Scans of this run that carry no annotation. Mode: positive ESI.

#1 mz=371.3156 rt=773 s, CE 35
(355.139, 0.340),(354.134, 0.033),(353.077, 0.143),(337.884, 0.010),(334.675, 0.014),(329.856, 0.144),(328.316, 0.012),(325.923, 0.027),(324.972, 0.072),(311.256, 0.040),(279.293, 0.023),(259.140, 1.000),(240.900, 0.319),(240.186, 0.024),(146.988, 0.564),(129.112, 0.394),(111.121, 0.064)

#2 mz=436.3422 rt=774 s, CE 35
(418.818, 0.013),(417.911, 0.022),(408.495, 0.014),(391.112, 1.000),(390.423, 0.182),(372.161, 0.012),(149.041, 0.011)

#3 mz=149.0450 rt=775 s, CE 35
(133.012, 1.000),(130.989, 0.026),(121.101, 0.057),(107.056, 0.025),(105.002, 0.012),(103.057, 0.011),(93.114, 0.025),(81.091, 0.013)

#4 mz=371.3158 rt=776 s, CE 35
(356.750, 0.010),(355.130, 0.481),(353.713, 0.023),(352.899, 0.129),(337.701, 0.032),(334.862, 0.017),(330.081, 0.130),(329.141, 0.091),(327.023, 0.023),(325.848, 0.042),(324.821, 0.053),(314.679, 0.020),(312.688, 0.028),(311.966, 0.011),(311.146, 0.048),(284.340, 0.013),(258.949, 1.000),(240.805, 0.429),(240.001, 0.065),(238.993, 0.015),(147.024, 0.618),(129.104, 0.341),(111.071, 0.090)

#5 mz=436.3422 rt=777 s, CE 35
(418.002, 0.029),(396.130, 0.011),(391.182, 1.000),(308.332, 0.010)

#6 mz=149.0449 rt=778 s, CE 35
(133.095, 1.000),(130.978, 0.021),(128.012, 0.011),(121.043, 0.068)

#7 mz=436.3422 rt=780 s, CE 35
(417.965, 0.030),(391.139, 1.000),(390.320, 0.159),(149.015, 0.013)

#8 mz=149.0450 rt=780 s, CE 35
(133.046, 1.000),(131.106, 0.025),(93.085, 0.021)

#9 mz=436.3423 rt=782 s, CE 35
(427.229, 0.022),(419.045, 0.010),(418.238, 0.012),(400.282, 0.010),(391.075, 1.000),(390.288, 0.073),(279.146, 0.015)

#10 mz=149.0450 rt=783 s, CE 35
(133.081, 1.000),(131.087, 0.052),(107.095, 0.051)

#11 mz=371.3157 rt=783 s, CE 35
(358.795, 0.027),(355.989, 0.020),(355.156, 0.449),(353.039, 0.159),(352.427, 0.036),(347.893, 0.034),(343.909, 0.018),(334.903, 0.055),(329.874, 0.092),(326.054, 0.025),(325.112, 0.083),(311.134, 0.059),(289.221, 0.014),(258.991, 1.000),(241.295, 0.036),(238.777, 0.012),(147.033, 0.706),(129.026, 0.531),(111.091, 0.086)

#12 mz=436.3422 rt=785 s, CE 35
(417.974, 0.021),(401.208, 0.011),(391.156, 1.000),(390.381, 0.279),(278.960, 0.012),(149.109, 0.014)

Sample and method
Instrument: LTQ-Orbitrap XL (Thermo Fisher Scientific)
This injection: blank injection
Dataset: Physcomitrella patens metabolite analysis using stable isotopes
